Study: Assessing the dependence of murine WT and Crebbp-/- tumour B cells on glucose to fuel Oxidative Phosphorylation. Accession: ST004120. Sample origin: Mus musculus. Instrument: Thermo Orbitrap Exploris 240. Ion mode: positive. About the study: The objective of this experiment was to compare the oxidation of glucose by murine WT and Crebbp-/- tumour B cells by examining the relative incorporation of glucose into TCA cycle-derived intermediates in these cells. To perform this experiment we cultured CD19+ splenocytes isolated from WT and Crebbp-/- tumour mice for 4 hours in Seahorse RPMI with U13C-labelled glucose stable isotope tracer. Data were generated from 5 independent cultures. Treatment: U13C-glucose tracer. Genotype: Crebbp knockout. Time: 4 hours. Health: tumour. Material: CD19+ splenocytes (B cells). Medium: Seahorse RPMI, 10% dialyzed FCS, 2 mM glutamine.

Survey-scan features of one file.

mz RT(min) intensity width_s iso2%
597.295 12.59 2.2e5 12 -
678.182 12.59 5.8e4 6 -
237.081 12.59 5.8e4 9 -
100.039 12.59 5.5e4 49 -
175.122 12.62 5.0e5 5 29
175.125 12.62 1.7e5 11 -
174.087 12.62 6.3e4 13 -
194.085 12.65 8.0e5 10 -
124.041 12.65 5.7e4 9 -
855.939 12.67 9.7e4 11 -
244.118 12.67 5.0e4 187 -
855.564 12.68 6.6e4 17 -
855.688 12.72 1.0e5 12 -
855.877 12.72 6.1e4 14 -
172.097 12.72 4.8e4 67 -
855.626 12.75 1.4e5 6 -
118.086 12.78 6.9e5 53 -
124.041 12.78 6.3e4 8 -
212.107 12.80 7.1e4 21 -
388.197 12.81 5.9e4 110 -
142.086 12.81 5.5e4 78 -
709.935 12.85 5.6e4 5 -
805.473 12.86 6.4e4 10 -
212.052 12.88 5.7e4 14 -
856.066 12.88 5.5e4 13 -
124.041 12.91 5.7e4 13 -
855.750 12.93 7.9e4 10 -
212.089 12.96 3.7e5 14 -
212.138 12.97 5.9e4 59 -
855.564 12.97 5.9e4 11 -
323.175 12.97 5.2e4 14 -
212.089 12.99 3.2e5 18 -
710.332 13.02 7.4e4 13 -
343.165 13.04 9.7e4 121 -
212.102 13.05 4.1e5 156 -
855.689 13.12 8.9e4 19 -
274.057 13.15 1.2e5 203 -
165.102 13.19 5.0e4 106 -
367.182 13.20 6.4e4 65 -
279.159 13.20 4.7e4 111 -
123.040 13.24 4.4e5 282 -
141.051 13.27 5.6e4 143 -
855.751 13.30 8.1e4 37 -
855.566 13.30 5.5e4 7 -
855.625 13.33 5.8e4 5 -
407.192 13.33 5.5e4 46 -
275.091 13.35 1.6e5 225 -
124.041 13.35 6.9e4 25 -
291.069 13.41 1.6e5 201 -
856.002 13.41 5.1e4 22 -
215.094 13.43 1.7e5 94 -
684.203 13.46 4.7e4 151 -
212.089 13.48 3.5e5 41 -
212.109 13.52 5.4e4 11 -
274.994 13.52 4.7e4 104 -
461.139 13.59 9.1e4 113 -
855.625 13.59 6.5e4 7 -
195.974 13.60 5.6e4 191 -
855.939 13.60 5.0e4 15 -
118.086 13.62 6.4e5 10 -
855.689 13.62 7.7e4 22 -
198.124 13.64 1.1e5 261 -
124.041 13.64 7.2e4 14 -
612.182 13.65 5.6e4 60 -
197.009 13.67 7.0e4 106 -
128.082 13.70 1.7e5 271 -
155.982 13.72 8.1e4 76 -
194.102 13.72 6.3e4 254 -
139.018 13.73 2.7e5 288 -
194.085 13.75 9.2e5 59 -
171.959 13.76 5.2e4 146 -
446.169 13.78 1.4e5 132 -
179.990 13.78 4.9e4 35 -
512.235 13.80 1.2e5 87 -
194.085 13.81 9.1e5 21 -
118.086 13.81 6.8e5 26 -
855.500 13.81 5.9e4 12 -
212.090 13.85 3.3e5 22 -
855.876 13.85 1.2e5 9 -
125.038 13.85 7.9e4 245 -
503.230 13.86 8.2e4 100 -
261.121 13.86 6.3e4 148 -
855.625 13.86 5.4e4 18 -
855.752 13.88 1.0e5 19 -
175.133 13.89 5.6e4 86 -
112.076 13.93 4.9e4 87 -
97.991 13.96 4.3e5 265 -
124.041 13.96 6.2e4 17 -
277.199 13.98 8.6e4 447 -
236.081 13.99 4.8e4 40 -
250.042 14.01 5.8e4 179 -
855.562 14.02 1.0e5 6 -
212.139 14.07 5.5e4 20 -
212.053 14.07 5.1e4 9 -
261.160 14.12 4.7e4 202 -
855.687 14.14 7.8e4 8 -
397.686 14.15 1.2e5 63 -
290.123 14.19 2.2e5 214 -
176.092 14.20 8.1e4 312 -
196.080 14.20 5.8e4 305 -
